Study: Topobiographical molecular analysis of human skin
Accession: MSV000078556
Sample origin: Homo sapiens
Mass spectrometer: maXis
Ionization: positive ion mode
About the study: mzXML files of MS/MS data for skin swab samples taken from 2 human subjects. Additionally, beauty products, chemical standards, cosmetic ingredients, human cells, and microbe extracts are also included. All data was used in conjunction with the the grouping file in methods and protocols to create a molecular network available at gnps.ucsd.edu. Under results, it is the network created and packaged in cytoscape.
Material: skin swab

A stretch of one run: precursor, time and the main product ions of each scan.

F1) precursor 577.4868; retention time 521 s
# 质荷比;相对强度
116.061;23
117.090;30
119.086;24
173.148;26
261.111;33
298.725;23
337.104;94
338.104;52
341.287;28
365.135;46
568.939;100
569.435;72
569.938;32
571.908;44

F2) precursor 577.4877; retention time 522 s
# 质荷比;相对强度
173.153;68
231.191;30
243.172;18
261.109;43
337.103;44
338.112;23
365.137;23
536.572;21
568.937;86
569.434;100
569.940;21
570.436;20
571.411;38
575.364;22

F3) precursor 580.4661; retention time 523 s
# 质荷比;相对强度
115.111;21
173.154;19
269.718;23
272.195;17
568.933;23
569.437;47
569.933;30
571.412;39
571.913;27
572.407;20
577.447;100
577.947;82
578.454;37
578.943;22

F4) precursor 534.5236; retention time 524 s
# 质荷比;相对强度
155.103;42
172.169;33
205.167;45
214.219;37
256.230;33
262.243;40
263.209;40
280.264;63
284.298;100
285.293;43
296.261;62
365.129;35
403.236;37
491.270;33

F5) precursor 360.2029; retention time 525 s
# 质荷比;相对强度
105.033;33
163.076;100
164.079;12

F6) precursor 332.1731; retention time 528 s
# 质荷比;相对强度
105.034;24
149.060;100
150.061;14

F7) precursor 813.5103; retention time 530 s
# 质荷比;相对强度
145.126;7
176.033;8
184.893;6
226.946;6
294.194;6
315.175;7
337.098;7
365.136;100
366.135;24
367.141;7
471.309;61
472.314;21
473.326;9
564.370;6

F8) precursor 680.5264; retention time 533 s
# 质荷比;相对强度
251.047;8
327.083;12
337.103;35
338.105;14
365.135;100
366.141;24
367.143;4
383.136;19
384.145;5
439.202;21
495.267;13
663.453;31
664.458;15
665.455;10

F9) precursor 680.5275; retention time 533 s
# 质荷比;相对强度
327.080;14
337.105;60
338.111;10
365.135;100
366.139;35
383.141;21
439.202;23
440.211;8
495.264;8
496.267;6
607.389;7
663.453;69
664.456;27
665.466;6

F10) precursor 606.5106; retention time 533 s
# 质荷比;相对强度
147.046;18
173.154;31
233.175;24
269.721;20
365.133;63
367.144;18
495.282;18
510.893;18
597.957;100
598.451;29
598.965;27
599.954;22
600.437;46
604.555;24

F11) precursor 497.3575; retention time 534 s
# 质荷比;相对强度
121.016;100
158.970;100
175.038;74
205.122;74
244.223;81
265.242;74
293.277;81
362.216;81
372.198;74
372.267;85
376.291;89
410.990;81
435.353;89
495.558;74

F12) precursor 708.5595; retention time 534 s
# 质荷比;相对强度
327.078;16
365.135;100
366.141;27
367.139;6
383.142;19
384.143;10
439.202;8
440.209;9
495.264;7
496.271;5
607.382;6
663.450;22
664.461;16
